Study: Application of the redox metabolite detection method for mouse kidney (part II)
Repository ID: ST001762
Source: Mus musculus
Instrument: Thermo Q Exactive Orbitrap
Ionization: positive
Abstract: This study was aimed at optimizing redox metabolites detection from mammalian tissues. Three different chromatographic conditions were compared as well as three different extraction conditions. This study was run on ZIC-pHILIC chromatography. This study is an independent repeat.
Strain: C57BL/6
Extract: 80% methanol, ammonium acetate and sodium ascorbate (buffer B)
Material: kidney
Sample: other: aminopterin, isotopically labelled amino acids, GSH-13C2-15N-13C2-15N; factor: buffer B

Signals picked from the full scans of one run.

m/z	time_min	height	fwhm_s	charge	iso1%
74.096	0.07	1.0e8	10	-	-
74.097	0.21	7.4e7	6	-	-
74.096	0.26	8.5e7	12	-	-
74.097	0.36	6.3e7	9	1	5
74.096	0.49	6.2e7	10	-	-
128.953	0.49	5.4e5	10	-	-
74.096	0.59	5.1e7	28	-	-
74.098	0.69	4.9e5	21	-	-
74.096	1.06	3.6e7	4	-	-
74.096	1.11	3.3e7	6	-	-
74.096	1.21	3.1e7	6	-	-
74.096	1.31	3.0e7	18	-	-
74.097	1.51	2.4e7	6	-	-
128.954	1.54	5.7e5	63	-	-
74.096	1.64	2.5e7	30	-	-
577.519	1.74	4.1e6	7	1	39
385.273	1.74	2.2e6	6	1	22
884.543	1.74	1.7e6	7	1	66
912.573	1.74	1.0e6	6	-	-
337.273	1.74	5.5e5	7	-	-
860.541	1.74	4.7e5	7	1	65
812.544	1.76	1.4e7	9	1	49
836.544	1.76	5.5e6	7	1	45
627.535	1.76	5.0e6	6	1	37
904.590	1.76	4.7e6	7	1	45
784.514	1.76	3.3e6	6	1	46
749.531	1.76	2.2e6	15	-	-
887.564	1.76	2.1e6	9	1	58
808.512	1.76	2.0e6	7	1	40
928.590	1.76	1.9e6	6	1	48
651.535	1.76	1.3e6	7	1	50
810.528	1.76	1.3e6	7	1	44
788.548	1.76	1.2e6	7	1	41
902.394	1.76	8.7e5	9	1	51
603.534	1.76	8.7e5	7	1	55
885.367	1.76	8.5e5	7	1	60
911.564	1.76	7.9e5	7	-	-
900.558	1.76	7.9e5	7	1	67
930.425	1.76	7.4e5	6	1	51
599.503	1.76	7.3e5	9	-	-
623.503	1.76	6.0e5	9	-	-
658.540	1.76	5.9e5	9	1	41
834.527	1.76	5.8e5	7	1	60
840.572	1.76	5.7e5	7	-	-
876.560	1.76	5.5e5	9	1	57
575.503	1.76	5.0e5	7	-	-
686.571	1.76	4.6e5	6	-	-
774.543	1.78	3.8e6	15	1	53
88.177	1.78	1.8e6	6	-	-
772.528	1.78	1.8e6	13	-	-
531.408	1.78	1.6e6	9	1	38
793.560	1.78	1.3e6	6	-	-
536.504	1.78	1.0e6	10	1	41
777.562	1.78	7.8e5	16	-	-
878.569	1.78	5.7e5	13	-	-
662.572	1.78	5.6e5	13	1	42
768.553	1.81	1.0e7	25	1	45
740.522	1.81	6.9e6	18	1	44
764.522	1.81	5.3e6	15	1	48
89.616	1.81	3.9e6	6	-	-
724.528	1.81	3.7e6	16	-	-
790.538	1.81	3.6e6	13	1	47
89.729	1.81	2.0e6	7	1	13
752.559	1.81	1.1e6	18	1	45
738.507	1.81	9.7e5	15	1	50
726.536	1.81	5.9e5	18	-	-
864.590	1.81	5.0e5	13	1	68
766.537	1.83	7.0e6	16	1	46
750.541	1.83	1.7e6	16	1	46
610.184	1.83	7.4e5	15	-	-
762.508	1.83	5.3e5	15	1	48
611.184	1.83	5.2e5	12	-	-
612.183	1.83	4.6e5	10	-	-
806.569	1.86	1.5e8	15	1	52
834.600	1.86	2.4e7	16	1	50
818.605	1.86	1.8e7	15	1	54
830.569	1.86	5.9e6	15	1	63
89.618	1.86	4.9e6	15	-	-
89.617	1.86	4.6e6	15	-	-
748.528	1.86	3.7e6	16	-	-
88.176	1.86	2.3e6	13	-	-
88.175	1.86	2.1e6	15	-	-
854.569	1.86	1.7e6	12	1	55
776.558	1.86	1.6e6	18	-	-
773.532	1.86	9.3e5	15	-	-
744.553	1.86	8.6e5	25	1	73
536.165	1.86	8.2e5	15	1	47
89.842	1.86	7.2e5	15	-	-
820.584	1.86	7.0e5	9	-	-
92.733	1.86	6.6e5	16	-	-
716.522	1.86	6.5e5	18	1	35
92.731	1.86	5.8e5	13	-	-
684.202	1.86	5.6e5	15	1	58
822.598	1.86	5.6e5	13	1	61
796.582	1.86	5.5e5	19	1	64
754.537	1.86	4.5e5	10	1	62
90.954	1.86	4.4e5	15	-	-
792.590	1.88	1.5e8	16	1	49
782.569	1.88	6.0e7	16	1	48
758.569	1.88	4.9e7	16	1	45
760.584	1.88	4.1e7	19	1	42
734.569	1.88	3.4e7	23	1	45
810.600	1.88	2.8e7	18	1	50
786.600	1.88	1.8e7	20	1	51
832.584	1.88	8.8e6	13	1	47
816.590	1.88	8.7e6	13	1	49
764.558	1.88	7.5e6	15	1	46
790.574	1.88	7.3e6	15	1	49
768.589	1.88	6.0e6	18	1	46
732.554	1.88	5.4e6	18	1	48
88.065	1.88	5.0e6	16	-	-
780.553	1.88	5.0e6	15	1	54
766.573	1.88	4.3e6	16	1	53
88.063	1.88	4.2e6	12	-	-
746.605	1.88	3.4e6	25	1	45
804.554	1.88	3.1e6	15	1	52
778.574	1.88	3.1e6	16	1	51
756.554	1.88	2.9e6	16	1	48
744.590	1.88	2.7e6	19	1	50
89.730	1.88	2.5e6	9	1	10
89.728	1.88	2.2e6	15	1	12
814.576	1.88	2.0e6	13	1	71
86.952	1.88	1.9e6	16	-	-
86.950	1.88	1.6e6	16	-	-
725.531	1.88	1.6e6	19	-	-
84.285	1.88	1.6e6	16	-	-
706.538	1.88	1.4e6	18	1	47
84.283	1.88	1.3e6	16	-	-
84.509	1.88	1.2e6	20	-	-
81.618	1.88	1.1e6	25	-	-
81.617	1.88	9.1e5	20	-	-
796.617	1.88	8.6e5	16	-	-
87.063	1.88	8.4e5	16	-	-
90.066	1.88	7.9e5	18	-	-
718.574	1.88	7.9e5	16	1	61
84.507	1.88	7.7e5	7	-	-
87.062	1.88	7.6e5	15	-	-
84.396	1.88	6.7e5	18	-	-
828.552	1.88	6.6e5	25	1	75
746.568	1.88	6.4e5	12	1	32
804.590	1.88	6.2e5	13	1	50
89.840	1.88	6.1e5	15	-	-
720.553	1.88	6.1e5	18	1	51
90.065	1.88	6.0e5	16	-	-
84.395	1.88	5.6e5	16	-	-
87.400	1.88	5.4e5	22	-	-
87.176	1.88	5.4e5	15	-	-
90.956	1.88	5.3e5	15	-	-
81.730	1.88	4.7e5	22	-	-
88.286	1.88	4.5e5	15	-	-
720.589	1.91	1.4e6	31	1	42
742.574	1.91	5.7e5	16	-	-
393.286	1.93	1.2e7	13	1	24
376.259	1.93	2.5e6	12	1	19
421.317	1.93	2.5e6	13	1	26
84.507	1.93	6.0e5	23	-	-
730.539	1.93	5.7e5	19	1	65
774.598	1.93	5.4e5	19	1	48
778.538	1.93	5.1e5	15	-	-
703.575	1.95	2.3e7	35	1	43
701.559	1.95	8.0e6	20	1	41
449.348	1.95	3.8e6	13	1	26
554.288	1.95	9.7e5	13	1	33
78.174	1.95	7.2e5	35	-	-
219.195	1.95	7.1e5	15	-	-
78.173	1.95	5.9e5	26	-	-
304.175	1.98	1.5e6	10	1	20
530.288	1.98	5.5e5	12	-	-
332.207	1.98	4.6e5	12	-	-
583.324	2.00	6.1e5	16	-	-
772.584	2.00	4.7e5	22	-	-
237.196	2.03	6.2e5	96	-	-
601.335	2.03	5.1e5	16	-	-
568.340	2.05	3.4e6	15	1	33
526.293	2.05	2.1e6	15	1	36
811.665	2.05	1.6e6	46	1	60
502.293	2.05	1.1e6	13	1	33
236.222	2.05	8.0e5	18	-	-
566.382	2.05	6.6e5	13	-	-
480.308	2.05	6.5e5	13	-	-
552.402	2.05	5.6e5	12	-	-
580.361	2.05	5.6e5	18	1	46
426.357	2.08	5.7e6	15	1	27
191.164	2.08	4.3e6	9	1	11
428.374	2.08	3.3e6	18	1	32
454.389	2.08	1.2e6	16	1	33
331.204	2.08	9.4e5	10	-	-
452.373	2.08	8.4e5	16	1	42
524.371	2.10	2.7e7	16	1	28
74.096	2.10	1.7e7	19	-	-
522.356	2.10	8.1e6	15	1	28
544.340	2.10	3.2e6	15	1	32
424.342	2.10	3.2e6	15	1	29
448.342	2.10	1.9e6	13	-	-
785.651	2.10	9.2e5	44	-	-
272.131	2.10	7.8e5	10	-	-
184.073	2.10	4.7e5	28	-	-
496.340	2.13	6.4e7	16	1	25
400.342	2.13	1.2e7	15	1	22
520.340	2.13	9.6e6	16	1	31
125.015	2.13	3.6e6	6	-	-
813.684	2.13	2.9e6	57	-	-
482.324	2.13	1.2e6	18	-	-
546.355	2.13	1.0e6	15	1	31
510.355	2.13	8.8e5	16	1	23
236.149	2.13	8.1e5	9	-	-
219.122	2.13	7.4e5	9	-	-
508.376	2.13	5.5e5	10	-	-
163.133	2.13	5.5e5	12	-	-
198.040	2.13	4.7e5	9	-	-
204.105	2.13	4.4e5	9	-	-
238.111	2.15	1.7e6	7	-	-
113.060	2.15	1.1e6	10	-	-
494.324	2.15	1.0e6	12	1	31
228.195	2.15	8.4e5	26	-	-
731.606	2.15	5.0e5	40	-	-
482.360	2.17	2.9e6	18	1	27
398.326	2.17	2.3e6	15	1	29
220.088	2.17	1.0e6	12	-	-
248.076	2.17	9.9e5	9	-	-
252.078	2.17	6.0e5	9	-	-
238.099	2.20	4.6e8	13	1	14
239.097	2.20	2.3e6	12	-	-
372.311	2.20	1.7e6	15	1	22
454.293	2.20	1.1e6	15	-	-
518.322	2.20	1.0e6	21	1	32
371.327	2.20	6.5e5	12	-	-
239.090	2.20	5.5e5	13	-	-
396.311	2.20	4.6e5	15	-	-
125.015	2.22	6.0e6	13	1	9
181.059	2.22	7.5e5	18	-	-
235.090	2.22	7.0e5	13	-	-
241.093	2.22	6.6e5	10	-	-
370.295	2.22	5.9e5	13	-	-
244.190	2.25	4.9e5	9	-	-
135.102	2.27	1.4e6	134	-	-
237.999	2.27	6.1e5	15	-	-
207.057	2.30	7.5e6	16	1	12
179.062	2.30	2.2e6	18	1	15
343.295	2.30	1.8e6	13	1	16
344.279	2.30	5.5e5	13	-	-
224.083	2.32	8.1e7	12	1	13
74.096	2.32	1.7e7	7	-	-
230.066	2.35	3.3e6	10	1	11
400.116	2.35	6.2e5	9	-	-
135.101	2.37	6.0e6	7	1	8
253.100	2.37	1.9e6	9	-	-
251.085	2.37	1.2e6	10	1	16
152.128	2.37	9.9e5	9	-	-
304.248	2.37	8.4e5	9	-	-
787.666	2.37	6.6e5	69	1	56
263.123	2.37	5.0e5	7	-	-
74.096	2.40	1.7e7	27	-	-
254.094	2.40	9.9e6	16	1	15
218.066	2.40	6.2e6	9	1	10
188.074	2.40	3.5e6	7	-	-
281.134	2.40	2.7e6	9	1	11
814.688	2.40	1.4e6	60	1	43
241.179	2.40	4.9e5	9	-	-
230.138	2.42	1.1e6	7	-	-
174.112	2.42	8.7e5	7	-	-
316.248	2.42	6.0e5	10	-	-
416.110	2.44	1.1e7	6	1	19
430.126	2.44	2.7e6	6	1	23
461.168	2.44	1.7e6	6	1	22
222.097	2.44	1.5e6	7	-	-
183.076	2.44	1.1e6	7	-	-
226.143	2.44	8.2e5	6	-	-
619.164	2.44	8.1e5	13	1	37
223.052	2.44	6.7e5	16	1	25
172.133	2.44	6.0e5	16	-	-
302.232	2.44	5.4e5	7	-	-
400.152	2.44	5.2e5	7	-	-
438.092	2.44	5.1e5	6	-	-
176.074	2.44	4.8e5	6	-	-
231.170	2.44	4.6e5	7	-	-
203.055	2.47	3.4e6	7	1	9
192.159	2.47	2.5e6	7	1	9
238.093	2.47	2.2e6	9	-	-
266.123	2.47	1.6e6	9	-	-
242.066	2.47	1.6e6	7	-	-
288.217	2.47	1.3e6	7	-	-
239.148	2.47	1.2e6	6	-	-
239.139	2.47	1.1e6	15	-	-
243.079	2.47	8.5e5	19	-	-
414.131	2.47	8.2e5	6	-	-
256.175	2.47	7.8e5	6	-	-
172.097	2.47	7.2e5	4	-	-
244.081	2.47	6.5e5	7	-	-
216.123	2.47	4.8e5	4	-	-
416.147	2.49	5.8e5	9	-	-
240.078	2.54	2.0e7	16	1	12
195.123	2.59	6.2e6	13	1	11
212.149	2.59	5.7e5	13	-	-
240.180	2.59	4.6e5	13	-	-
237.105	2.62	2.9e6	18	-	-
221.111	2.64	1.2e8	19	1	12
114.091	2.64	9.5e5	143	-	-
222.109	2.64	7.1e5	18	-	-
199.071	2.67	1.0e6	15	1	12
194.081	2.67	7.0e5	19	-	-
260.076	2.69	4.6e5	19	-	-
141.066	2.69	4.5e5	10	-	-
252.107	2.72	2.8e6	16	1	11
189.039	2.72	4.9e5	16	-	-
224.076	2.74	2.0e6	15	1	10
207.050	2.74	8.2e5	16	-	-
229.032	2.74	7.5e5	15	-	-
161.044	2.74	5.3e5	18	-	-
162.058	2.74	4.4e5	16	-	-
238.063	2.77	1.2e6	21	1	15
127.050	2.84	1.4e6	12	-	-
151.096	2.89	5.7e6	13	1	8
168.123	2.89	2.4e6	12	1	8
430.126	2.89	1.7e6	24	1	21
74.096	2.91	1.2e7	16	-	-
260.185	2.96	1.4e6	19	-	-
400.116	2.96	9.5e5	22	-	-
316.212	2.99	1.3e6	19	1	18
159.029	3.01	8.3e5	15	-	-
366.212	3.04	4.8e5	21	-	-
176.055	3.09	6.5e5	18	-	-
544.458	3.09	4.7e5	181	1	37
144.982	3.11	1.5e6	87	-	-
191.066	3.11	5.6e5	16	-	-
155.081	3.16	1.4e6	16	1	8
253.191	3.19	4.7e5	18	1	17
90.055	3.21	5.5e5	15	-	-
205.064	3.21	4.5e5	15	-	-
123.055	3.23	9.6e7	13	1	7
74.096	3.23	1.1e7	12	-	-
148.043	3.23	3.8e6	12	1	6
124.052	3.23	6.9e5	13	-	-
130.086	3.23	6.7e5	15	-	-
153.066	3.26	2.4e6	16	1	8
176.038	3.28	6.1e5	16	-	-
226.144	3.28	5.3e5	19	1	15
120.066	3.31	7.0e5	15	-	-
74.096	3.33	9.2e6	19	-	-
192.087	3.33	2.7e6	15	1	8
246.170	3.33	1.4e6	21	-	-
234.097	3.33	4.9e5	25	-	-
250.093	3.36	4.9e6	16	1	11
233.092	3.38	4.5e5	18	-	-
427.117	3.46	5.6e5	22	1	20
354.156	3.58	3.1e6	10	1	13
300.091	3.58	1.6e6	16	1	7
326.125	3.58	1.4e6	10	1	11
353.160	3.58	7.1e5	12	-	-
413.138	3.58	4.8e5	24	1	21
239.175	3.61	1.1e6	24	1	14
272.060	3.61	7.6e5	16	-	-
343.130	3.61	4.9e5	13	1	17
194.083	3.61	4.8e5	18	-	-
188.055	3.63	5.3e5	19	-	-
185.092	3.68	1.4e7	19	1	9
230.987	3.68	5.9e5	18	1	9
167.082	3.68	4.6e5	18	-	-
207.074	3.71	1.8e6	18	1	7
74.096	3.76	8.1e6	69	-	-
144.982	3.78	1.7e6	55	1	5
113.071	3.81	5.2e6	16	1	6
232.154	3.85	8.7e6	21	1	12
150.112	3.95	6.0e5	19	-	-
172.097	4.00	9.2e5	22	1	9
191.048	4.08	1.3e7	22	1	6
268.092	4.08	6.9e5	21	-	-
372.078	4.10	6.0e5	22	1	16
268.104	4.13	8.5e7	22	1	11
269.101	4.13	1.1e6	22	-	-
217.118	4.15	4.5e5	22	-	-
134.027	4.18	8.8e6	19	1	5
88.022	4.20	9.5e5	21	-	-
220.118	4.28	7.2e6	21	1	9
180.087	4.28	2.2e6	30	1	7
144.982	4.28	1.7e6	57	-	-
257.113	4.28	1.0e6	18	1	11
146.980	4.28	8.6e5	305	-	-
220.027	4.30	9.8e5	46	-	-
139.050	4.43	5.6e5	21	-	-
143.081	4.48	6.4e5	19	1	7
176.092	4.48	5.8e5	24	1	9
263.069	4.50	4.4e5	34	-	-
136.062	4.52	1.0e7	21	1	6
245.059	4.52	1.4e6	34	1	10
217.082	4.60	1.7e6	21	1	8
206.048	4.67	2.2e6	22	1	8
166.086	4.72	6.1e6	7	-	-
158.118	4.72	2.1e6	6	-	-
188.038	4.72	1.8e6	21	1	7
114.066	4.75	6.4e6	18	1	5
74.096	4.75	5.8e6	24	-	-
218.139	4.75	5.6e6	21	1	11
141.066	4.77	8.5e5	24	1	6
129.105	4.77	7.1e5	9	-	-
124.087	4.82	7.7e5	6	-	-
166.086	4.87	9.6e6	16	1	10
120.081	4.87	2.7e6	21	1	9
413.138	4.87	6.3e5	21	1	20
176.113	4.92	5.2e6	21	-	-
